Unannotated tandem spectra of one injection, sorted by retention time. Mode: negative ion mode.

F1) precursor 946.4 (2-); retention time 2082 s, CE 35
1377.7  15
1376.6  28
937.8  3
930.9  3
929.6  71
928.7  24
927.4  47
920.9  4
915.3  4
910.6  3
909.3  31
900.5  14
889.7  15
880.8  10
845.0  10
825.3  6
816.6  100
800.4  3
799.4  16
798.3  3
789.5  5
781.5  9
780.8  5
779.0  3
752.6  3
688.1  37
624.3  3
498.4  6

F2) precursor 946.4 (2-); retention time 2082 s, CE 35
1377.6  25
1376.7  33
938.0  13
930.1  55
929.4  88
928.4  22
920.7  6
910.1  5
909.2  40
901.1  7
900.4  10
889.7  25
881.0  17
845.7  5
845.0  9
836.4  6
825.7  12
817.2  62
816.5  100
800.6  5
790.0  12
789.4  8
781.2  9
779.3  11
752.6  9
688.2  41
659.6  6
498.4  7

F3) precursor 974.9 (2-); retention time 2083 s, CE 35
1378.7  8
1377.7  18
1376.6  25
966.4  19
958.2  25
957.4  16
938.8  15
937.8  44
930.3  14
929.4  20
890.6  7
889.8  37
881.6  10
880.7  18
873.5  9
825.8  10
818.6  7
817.7  37
816.7  100
809.7  4
778.9  5
752.8  4
714.9  5
689.0  6
688.2  33
586.5  5
556.4  4
555.3  12

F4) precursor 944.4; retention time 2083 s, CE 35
927.1  2
926.4  100
922.3  3
920.2  3
908.4  9
899.2  2
798.4  37
780.4  11
726.6  2
708.5  5
700.5  4
580.4  3
482.4  4

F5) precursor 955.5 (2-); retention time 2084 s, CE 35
1910.7  72
1537.1  13
1140.7  16
975.5  11
946.8  16
941.8  13
938.2  80
937.3  100
934.6  32
933.6  69
925.4  25
924.6  36
923.3  14
920.4  12
919.6  34
912.9  10
910.3  11
891.3  13
876.1  16
854.1  9
846.1  17
844.2  28
840.6  17
829.3  11
827.6  26
808.1  12
773.3  14
548.3  12

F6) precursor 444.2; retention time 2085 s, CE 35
426.3  57
414.3  100
327.2  8

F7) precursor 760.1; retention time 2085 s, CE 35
750.9  24
742.5  43
741.6  80
737.7  15
729.4  13
728.4  11
725.4  4
724.6  6
723.6  11
716.5  18
715.4  19
684.4  6
671.3  6
664.0  5
639.1  4
609.2  62
591.2  5
541.9  7
506.2  75
497.9  4
495.0  14
477.1  33
442.1  6
362.1  9
355.1  5
344.1  100
282.3  10
253.1  25

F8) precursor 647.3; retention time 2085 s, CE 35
637.7  3
629.5  28
628.8  11
620.5  3
603.3  100
585.3  11
559.3  7
541.3  4
532.3  77
488.4  59
487.3  13
470.3  2
457.2  2
444.4  15
443.3  15
431.3  4
413.3  8
387.3  8

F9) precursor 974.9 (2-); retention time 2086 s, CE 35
1378.7  7
1377.7  17
1376.7  23
966.7  16
966.0  4
958.3  23
957.4  16
953.6  4
938.7  19
937.8  38
930.4  10
929.7  19
929.0  10
890.2  19
889.5  19
881.5  9
880.8  15
874.2  8
873.4  8
872.1  4
825.8  7
817.7  25
816.7  100
809.6  4
779.2  4
688.6  26
687.9  10
555.3  9

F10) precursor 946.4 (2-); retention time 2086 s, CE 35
1378.7  7
1377.8  22
1376.6  33
937.9  17
930.1  67
929.4  100
928.3  29
920.7  9
910.2  12
909.2  42
900.7  21
889.8  26
881.6  7
880.9  16
845.3  10
825.3  11
817.6  16
817.0  70
816.4  97
789.7  16
781.2  8
779.3  8
752.6  10
689.1  6
688.1  68
659.4  10
614.6  6
498.4  7

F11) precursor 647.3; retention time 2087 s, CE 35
637.9  4
629.3  30
603.4  100
585.3  9
559.4  5
532.3  70
514.3  3
488.3  50
487.3  12
470.3  3
444.3  16
443.2  16
431.3  3
413.3  6
387.4  7

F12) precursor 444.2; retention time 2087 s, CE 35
426.2  62
414.3  100
327.2  10

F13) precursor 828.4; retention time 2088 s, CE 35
818.7  6
811.4  44
810.4  100
809.7  7
806.7  6
805.7  7
796.7  3
794.4  20
793.6  10
792.5  6
784.4  29
783.5  5
782.5  2
776.2  8
767.4  8
766.4  12
764.5  2
749.4  3
714.5  12
713.5  5
711.2  4
539.4  3
521.3  16
441.4  72
424.4  4
423.3  25
312.4  4
288.0  3

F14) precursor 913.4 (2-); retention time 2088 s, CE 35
1493.7  2
896.2  13
895.5  31
892.0  28
883.7  4
882.8  17
874.2  3
821.7  21
812.7  14
764.2  6
756.1  3
755.4  6
746.6  100
737.7  12
725.0  3
724.4  3
697.7  29
675.5  6

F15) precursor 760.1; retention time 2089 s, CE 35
751.4  10
750.7  28
743.2  15
742.5  75
741.5  100
738.5  10
737.5  7
729.2  13
724.4  13
723.3  14
716.4  26
715.5  28
705.6  5
697.4  5
694.4  5
692.5  8
686.2  6
684.8  11
655.3  6
609.1  66
506.3  48
495.2  14
477.0  21
362.2  5
355.0  7
344.1  81
282.1  5
253.0  15

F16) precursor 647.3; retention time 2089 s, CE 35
637.5  3
629.3  23
628.7  7
603.4  100
585.3  8
559.4  6
541.3  3
532.3  81
488.3  60
487.3  9
470.4  3
444.4  15
443.3  19
431.3  3
413.3  7
387.3  10

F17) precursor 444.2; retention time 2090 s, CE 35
426.3  61
414.3  100
327.3  9

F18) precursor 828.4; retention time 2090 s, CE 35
811.5  46
810.3  100
805.8  5
798.6  3
797.4  5
794.5  16
793.4  9
792.4  6
784.4  33
776.3  5
767.4  9
766.4  13
750.5  6
714.5  8
713.7  7
711.3  8
696.4  5
669.4  3
539.3  3
521.3  17
441.3  97
424.4  4
423.3  35
386.2  4
369.3  3
324.3  4
312.3  5
306.3  3

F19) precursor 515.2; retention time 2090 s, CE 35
497.3  24
485.3  100
426.3  2
398.4  7

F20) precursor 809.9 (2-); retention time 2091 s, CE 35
861.6  2
860.5  9
801.0  2
795.0  7
792.6  11
791.7  7
789.2  2
788.1  100
785.9  2
779.2  49
773.0  6
770.2  7
767.0  3
766.4  3
764.3  5
759.3  8
757.6  9
748.6  5
744.7  3
736.3  3
735.6  6
731.4  3
727.8  2
715.4  4

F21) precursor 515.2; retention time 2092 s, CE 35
497.3  25
485.3  100
426.4  3
398.4  7

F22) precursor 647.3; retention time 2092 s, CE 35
630.4  23
629.3  27
604.3  100
603.4  100
586.4  7
585.4  11
560.5  5
559.3  7
533.4  63
532.3  93
514.2  3
489.3  43
488.3  68
487.2  12
471.4  2
470.2  3
445.4  8
444.3  31
443.3  13
431.3  4
414.3  5
413.3  7
388.4  4
387.3  8

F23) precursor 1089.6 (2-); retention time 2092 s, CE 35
1607.7  5
1606.7  47
1605.6  63
1587.7  6
1576.7  8
1575.7  13
1396.7  6
1395.8  4
1298.6  20
1268.6  5
1075.9  5
1074.9  100
1072.3  6
1071.4  11
1066.7  6
1065.8  17
1063.1  5
1059.7  3
1056.4  4
1001.7  12
937.5  8
881.7  4
880.4  6
778.7  4
634.3  6
556.5  9
555.5  54
356.3  4

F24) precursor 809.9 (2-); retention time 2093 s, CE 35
975.6  2
861.4  3
860.5  5
843.6  2
795.1  8
792.6  11
791.8  12
789.3  2
788.1  100
786.2  6
779.1  45
773.1  6
770.3  4
766.5  4
765.4  2
764.1  4
759.5  6
757.7  9
749.2  3
744.5  3
735.6  7
731.4  2
715.3  5

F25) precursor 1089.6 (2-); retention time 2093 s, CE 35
1606.7  20
1605.7  83
1588.7  4
1587.7  12
1576.7  6
1575.6  24
1299.7  7
1298.6  24
1268.6  6
1074.8  100
1071.6  23
1070.5  15
1067.0  6
1065.7  18
1058.4  4
1045.9  5
1022.3  6
1001.8  14
937.9  4
880.5  8
862.4  4
811.6  5
793.6  4
787.5  5
633.9  10
556.4  5
555.4  58
356.4  6

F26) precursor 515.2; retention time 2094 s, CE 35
497.3  23
485.4  100
426.4  2
398.3  5

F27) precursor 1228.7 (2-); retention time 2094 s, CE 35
1989.2  100
1972.0  12
1971.0  19
1955.0  2
1953.9  4
1875.0  4
1874.0  7
1516.8  6
1515.8  10
1212.4  3
1211.7  13
1211.1  7
1208.0  16
1199.4  3
1163.3  6
1155.1  2
1150.8  5
1106.8  4
1102.4  11
1098.3  3
1058.3  8
997.6  2
969.8  11
961.1  3
924.5  4
923.5  17
486.4  2
468.4  8

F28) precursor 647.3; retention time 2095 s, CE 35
630.3  10
629.3  24
604.4  42
603.4  100
586.3  4
585.3  10
559.4  4
533.4  31
532.3  92
514.4  2
489.3  20
488.3  56
487.3  13
470.3  3
445.3  4
444.3  16
443.3  17
431.3  4
414.4  3
413.4  6
387.4  9

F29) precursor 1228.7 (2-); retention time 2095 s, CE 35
1972.9  36
1972.0  81
1970.9  77
1955.0  13
1954.0  15
1875.0  36
1874.0  33
1516.8  39
1515.8  53
1211.9  100
1211.0  30
1208.8  20
1208.0  71
1199.9  13
1199.1  20
1177.6  13
1164.2  13
1163.5  29
1151.0  32
1141.9  13
1106.8  27
1102.5  62
1058.3  40
992.6  13
969.9  44
924.5  34
923.5  88
468.3  35

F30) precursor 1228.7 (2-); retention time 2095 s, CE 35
1972.1  15
1971.0  100
1953.8  20
1874.0  37
1516.9  9
1515.7  49
1212.2  5
1211.4  55
1210.3  6
1207.7  55
1199.0  16
1198.0  7
1163.1  13
1154.8  7
1154.0  7
1150.7  18
1142.2  6
1141.3  7
1106.5  11
1102.1  25
1058.3  19
1049.2  8
997.6  6
992.6  9
969.7  38
941.5  6
923.5  55
468.3  21

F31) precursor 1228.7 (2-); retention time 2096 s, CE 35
1972.0  76
1971.0  82
1955.1  11
1953.9  14
1875.0  27
1874.0  35
1516.8  28
1515.7  57
1212.2  28
1211.5  62
1208.0  100
1199.1  12
1163.8  17
1163.2  17
1151.0  22
1106.8  20
1102.4  49
1093.7  15
1058.1  26
1049.4  10
1038.3  12
992.5  15
969.7  51
960.9  10
924.6  20
923.6  74
486.4  9
468.3  30

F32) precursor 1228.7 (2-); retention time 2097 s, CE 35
1973.0  33
1972.1  100
1970.9  89
1955.1  14
1954.0  21
1875.1  40
1874.0  31
1516.8  46
1515.8  58
1212.4  58
1211.4  89
1208.8  24
1208.0  87
1199.2  25
1163.5  35
1150.9  29
1107.1  33
1103.4  19
1102.3  31
1058.5  57
997.5  14
992.6  17
970.7  17
969.9  73
924.6  32
923.6  83
486.4  14
468.4  41

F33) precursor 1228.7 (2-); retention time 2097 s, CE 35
1972.0  15
1971.0  100
1968.7  75
1954.0  13
1952.9  10
1873.9  41
1515.8  49
1452.8  6
1336.8  8
1211.8  23
1211.0  26
1207.7  63
1199.1  17
1166.7  7
1163.3  26
1154.3  14
1150.6  13
1106.6  19
1102.3  23
1097.7  6
1093.6  11
1058.1  21
1038.3  8
992.6  9
969.6  44
923.5  63
486.3  7
468.4  20

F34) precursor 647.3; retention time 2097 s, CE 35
630.3  15
629.3  24
617.3  3
604.3  62
603.4  100
586.4  6
585.3  10
560.5  4
559.4  4
542.3  3
533.4  48
532.3  90
514.5  2
489.4  35
488.3  59
487.2  10
470.4  2
445.4  5
444.3  17
443.3  17
431.4  4
414.4  5
413.3  6
388.2  2
387.3  9

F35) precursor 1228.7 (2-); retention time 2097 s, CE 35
1974.0  19
1973.0  57
1972.0  100
1971.3  42
1955.1  11
1876.0  18
1875.1  29
1874.2  18
1517.8  15
1516.8  51
1515.8  26
1212.8  25
1212.0  96
1208.9  58
1208.0  61
1199.7  20
1199.0  19
1163.5  26
1154.9  20
1151.4  43
1107.1  20
1102.8  57
1058.9  38
970.7  28
970.0  26
924.6  47
923.5  52
468.3  21

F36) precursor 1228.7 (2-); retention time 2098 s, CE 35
1972.0  92
1971.0  94
1955.1  14
1954.2  11
1953.5  16
1874.9  28
1873.9  32
1516.9  31
1515.8  54
1212.3  16
1211.5  66
1208.0  100
1202.8  10
1177.6  9
1163.4  21
1154.7  12
1151.2  13
1150.6  10
1106.6  14
1102.5  36
1098.8  10
1058.6  12
1058.0  22
969.7  51
936.4  14
924.6  25
923.6  79
468.3  32

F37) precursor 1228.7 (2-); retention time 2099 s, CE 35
1973.1  47
1972.0  100
1970.9  71
1955.2  27
1953.3  13
1876.1  16
1875.0  38
1874.0  27
1517.9  18
1516.7  24
1515.8  50
1212.2  26
1211.5  50
1208.6  57
1207.7  57
1199.4  26
1163.3  16
1154.8  18
1150.9  35
1140.9  12
1103.2  14
1102.5  45
1058.5  33
970.7  13
969.9  66
924.7  28
923.5  62
468.3  40

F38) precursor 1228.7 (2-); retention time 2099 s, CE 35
1972.1  23
1971.0  100
1954.1  20
1928.9  9
1874.0  43
1515.8  57
1498.5  7
1452.9  7
1212.3  7
1211.4  63
1210.6  7
1207.8  65
1199.0  20
1197.6  10
1163.2  23
1154.5  15
1150.8  21
1106.7  14
1102.3  27
1058.2  20
997.7  9
992.6  15
969.6  33
941.5  10
923.5  66
906.6  11
486.4  8
468.4  28

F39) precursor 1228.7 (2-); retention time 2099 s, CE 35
1974.0  19
1973.0  66
1972.0  100
1971.0  21
1954.9  24
1875.9  21
1875.0  36
1517.9  19
1516.7  49
1515.7  27
1212.8  23
1211.8  87
1208.4  85
1199.5  17
1163.9  26
1151.7  15
1151.1  18
1142.7  13
1107.7  14
1107.1  16
1102.7  40
1094.0  14
1058.8  33
970.8  20
969.9  46
924.6  43
923.5  52
468.3  34

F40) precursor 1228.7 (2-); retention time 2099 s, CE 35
1974.0  34
1973.0  78
1972.1  39
1955.1  16
1876.9  12
1876.0  28
1875.0  14
1517.8  30
1517.0  32
1516.0  13
1213.3  26
1212.4  100
1208.9  78
1200.3  18
1199.6  11
1164.1  32
1155.4  11
1152.4  12
1151.6  19
1107.5  21
1103.1  37
1059.4  27
970.4  48
925.7  19
924.5  44
923.6  31
469.5  15
468.3  22

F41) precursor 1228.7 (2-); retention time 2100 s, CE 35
1974.1  16
1973.0  55
1972.1  79
1971.3  22
1956.1  19
1954.9  26
1876.1  33
1875.0  35
1517.9  18
1516.8  59
1515.7  22
1212.8  30
1212.0  96
1209.3  18
1208.4  100
1163.6  43
1155.0  18
1151.6  16
1151.0  16
1107.0  19
1103.5  30
1102.6  56
1058.5  24
970.8  21
970.0  65
924.6  47
923.6  63
468.4  30

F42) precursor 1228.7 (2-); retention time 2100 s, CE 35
1974.0  31
1973.0  100
1972.1  46
1955.2  15
1877.2  16
1876.3  18
1875.6  36
1874.5  17
1517.9  49
1516.8  44
1515.9  14
1212.8  80
1212.0  44
1209.4  31
1208.5  85
1203.9  15
1200.3  16
1164.4  51
1155.4  18
1151.5  24
1107.5  19
1103.3  58
1058.9  36
970.6  78
925.5  25
924.5  52
923.4  35
468.3  22

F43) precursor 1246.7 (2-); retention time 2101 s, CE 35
1992.0  18
1232.1  21
1230.5  28
1229.7  30
1228.7  100
1226.7  29
1225.3  20
1224.6  18
1217.5  18
1216.2  41
1212.4  29
1210.8  35
1203.3  33
1194.0  27
1189.8  16
1164.6  37
1143.2  13
1141.7  15
1130.2  18
1103.2  20
1092.0  16
1085.1  28
1080.0  18
1070.8  24
1068.3  27
1040.0  15
992.4  13
945.7  15

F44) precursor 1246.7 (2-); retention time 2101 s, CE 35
1636.8  4
1630.2  7
1515.9  7
1232.6  8
1230.3  16
1229.5  29
1226.2  8
1225.3  100
1220.6  24
1216.9  21
1216.0  29
1210.5  5
1207.2  5
1203.3  62
1194.1  8
1182.8  13
1182.0  4
1166.6  8
1160.7  6
1151.7  6
1142.9  8
1125.7  9
1092.4  6
1091.5  5
1081.6  9
987.7  5
979.7  6
506.7  4

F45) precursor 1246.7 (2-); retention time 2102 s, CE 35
1998.2  21
1975.4  16
1964.2  16
1962.7  17
1954.8  31
1231.2  23
1229.7  20
1228.7  79
1227.9  100
1225.3  50
1224.3  44
1223.2  18
1222.2  40
1219.6  22
1216.4  23
1210.7  25
1209.7  18
1193.4  69
1183.1  24
1182.5  15
1180.7  23
1152.3  18
1128.0  25
1117.8  25
1094.8  22
1051.7  36
826.2  29
423.4  18

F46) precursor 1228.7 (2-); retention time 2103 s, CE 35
1975.1  12
1974.0  45
1973.1  90
1972.2  46
1955.0  17
1877.0  19
1876.1  36
1875.0  23
1517.8  29
1516.9  37
1213.2  30
1212.4  100
1209.5  42
1208.7  41
1199.9  22
1164.3  21
1155.4  13
1151.9  29
1107.6  18
1103.9  19
1103.1  34
1059.0  24
970.5  46
925.6  15
924.6  37
923.5  35
469.4  12
468.3  26

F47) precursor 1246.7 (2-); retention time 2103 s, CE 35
1983.2  72
1936.2  17
1822.0  13
1732.4  9
1231.4  8
1230.4  21
1229.3  21
1228.3  100
1225.3  13
1219.8  10
1217.6  9
1215.4  43
1210.8  13
1202.7  37
1193.9  27
1159.6  13
1153.8  8
1125.4  19
1117.4  8
1116.4  8
1093.2  13
1048.9  21
1019.9  8
952.7  9
920.6  8
886.9  11
761.8  7
468.4  9

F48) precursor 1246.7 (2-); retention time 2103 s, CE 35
1966.9  80
1926.5  8
1679.3  10
1651.1  9
1230.7  10
1229.6  42
1226.7  18
1225.8  48
1225.1  100
1222.9  11
1217.9  31
1216.1  31
1215.0  17
1205.8  21
1203.8  10
1203.1  31
1201.3  8
1194.7  48
1182.7  24
1166.3  11
1147.5  8
1134.3  8
1110.6  10
1093.3  7
1077.2  15
1036.5  8
744.3  10
468.1  9

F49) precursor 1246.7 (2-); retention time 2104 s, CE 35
1992.9  13
1518.7  14
1232.3  19
1230.5  17
1229.7  44
1228.7  75
1228.0  100
1224.2  22
1220.0  16
1215.3  27
1213.1  9
1210.5  23
1203.5  12
1185.3  10
1165.8  27
1151.4  13
1137.9  11
1131.6  12
1118.6  8
1068.5  22
1056.9  14
1036.7  12
954.7  12
937.3  22
935.8  14
928.5  8
831.6  12
697.1  8

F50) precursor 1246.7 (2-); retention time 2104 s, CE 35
1996.2  7
1991.8  6
1971.0  6
1874.0  8
1516.1  6
1232.6  11
1231.7  6
1230.9  10
1229.9  42
1227.0  32
1225.8  100
1224.0  15
1221.3  6
1217.3  12
1216.5  21
1204.4  9
1203.7  21
1198.7  10
1194.7  20
1191.4  5
1173.2  5
1169.8  7
1161.1  8
1152.3  7
989.0  9
962.6  9
961.4  17
920.4  11

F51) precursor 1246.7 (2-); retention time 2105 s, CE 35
1978.8  9
1970.9  12
1873.8  17
1472.1  12
1447.3  13
1231.0  20
1229.9  23
1229.0  77
1225.9  100
1225.1  59
1216.6  48
1215.8  26
1203.8  17
1203.2  23
1202.3  12
1198.4  9
1194.4  14
1174.1  8
1125.6  10
1119.8  12
1114.4  9
1069.7  11
1049.2  10
1039.7  10
1022.6  12
992.1  14
987.6  9
985.6  8

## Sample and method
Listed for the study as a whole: food metagenome, blank sample
Instrument: LTQ-FT (Thermo Fisher Scientific)
Sample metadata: food: Pork hum; organism: food metagenome
Title: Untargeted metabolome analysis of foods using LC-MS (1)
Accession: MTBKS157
